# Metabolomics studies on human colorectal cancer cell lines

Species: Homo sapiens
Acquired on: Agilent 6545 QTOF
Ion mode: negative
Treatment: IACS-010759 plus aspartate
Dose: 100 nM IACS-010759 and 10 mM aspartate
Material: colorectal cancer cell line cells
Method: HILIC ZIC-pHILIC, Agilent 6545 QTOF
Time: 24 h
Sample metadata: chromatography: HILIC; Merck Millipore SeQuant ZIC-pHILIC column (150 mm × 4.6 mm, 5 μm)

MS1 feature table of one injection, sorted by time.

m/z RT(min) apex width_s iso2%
482.090 17.21 1.8e3 11 -
292.078 17.22 7.2e3 14 -
238.978 17.22 2.3e3 31 -
270.096 17.23 3.1e3 16 -
335.093 17.23 2.9e3 18 -
331.001 17.23 2.1e3 32 -
171.022 17.24 3.3e3 15 -
207.036 17.24 3.2e3 22 -
314.039 17.24 2.5e3 16 -
616.054 17.24 2.0e3 10 -
207.056 17.24 2.0e3 17 -
494.994 17.25 2.0e3 9 -
427.023 17.27 2.8e3 19 -
305.072 17.27 2.4e3 20 -
560.898 17.28 5.7e3 14 -
300.080 17.29 4.6e3 14 -
273.006 17.29 2.5e3 23 -
89.043 17.30 4.4e3 21 -
444.995 17.30 2.6e3 18 -
304.089 17.31 8.1e3 18 -
171.007 17.31 6.4e3 20 -
81.954 17.31 3.7e3 22 -
469.058 17.31 1.9e3 12 -
257.923 17.32 2.3e3 5 -
302.927 17.32 2.1e3 116 -
420.001 17.32 1.9e3 16 -
120.053 17.33 4.4e3 6 -
448.003 17.33 3.8e3 22 -
562.898 17.33 2.5e3 8 -
594.992 17.33 2.1e3 31 -
312.092 17.34 3.2e3 11 -
81.964 17.34 2.4e3 27 -
134.049 17.38 2.8e3 18 -
134.035 17.39 5.6e3 17 -
1046.006 17.39 3.0e3 28 -
301.008 17.40 3.0e3 16 -
287.049 17.41 6.7e3 16 -
279.046 17.41 4.9e3 18 -
299.971 17.41 2.4e3 9 -
128.021 17.42 4.5e3 40 -
375.949 17.43 7.3e3 18 -
297.992 17.43 4.5e3 22 -
114.020 17.45 7.7e3 22 -
287.068 17.45 3.1e3 16 -
164.000 17.45 2.8e3 31 -
603.984 17.45 2.2e3 3 -
154.029 17.46 5.5e3 19 -
581.956 17.46 1.9e3 205 -
114.033 17.47 4.7e3 20 -
377.946 17.47 1.9e3 21 -
271.022 17.48 4.8e3 23 -
89.056 17.48 2.5e3 24 -
194.004 17.49 2.6e3 16 -
116.085 17.49 1.9e3 20 -
247.455 17.49 1.9e3 11 -
383.970 17.50 1.9e3 18 -
217.007 17.51 2.0e3 16 -
274.104 17.52 2.9e3 17 -
209.003 17.52 2.6e3 19 -
299.969 17.52 2.5e3 11 -
259.975 17.52 2.5e3 20 -
628.083 17.52 2.0e3 13 -
446.963 17.52 1.8e3 11 -
116.072 17.54 3.9e3 20 -
231.004 17.54 2.3e3 28 -
120.053 17.55 3.5e3 6 -
131.046 17.56 4.4e3 23 -
628.053 17.56 3.8e3 20 -
131.060 17.56 2.7e3 22 -
208.985 17.57 5.3e3 14 -
323.027 17.58 2.5e3 18 -
335.933 17.58 2.3e3 25 -
238.980 17.58 2.1e3 6 -
78.959 17.59 4.6e3 7 -
613.137 17.59 3.7e3 19 -
471.938 17.59 1.9e3 45 -
331.001 17.60 2.0e3 24 -
365.939 17.60 1.9e3 19 -
650.035 17.60 1.9e3 24 -
471.902 17.60 1.9e3 14 -
239.158 17.61 2.2e3 69 -
441.898 17.61 2.0e3 22 -
79.004 17.61 1.9e3 14 -
170.999 17.63 2.0e3 18 -
138.939 17.63 2.0e3 14 -
129.034 17.64 2.9e3 19 -
313.930 17.64 2.7e3 36 -
166.056 17.64 2.4e3 11 -
310.900 17.65 2.9e3 14 -
281.003 17.65 2.3e3 32 -
444.994 17.69 2.3e3 8 -
214.065 17.70 5.7e3 20 -
294.924 17.70 4.0e3 6 -
234.940 17.70 2.2e3 6 -
156.947 17.72 4.6e3 22 -
112.040 17.73 2.5e3 34 -
257.927 17.73 2.4e3 14 -
560.898 17.74 5.0e3 8 -
174.972 17.74 3.7e3 6 -
394.997 17.75 2.5e3 70 -
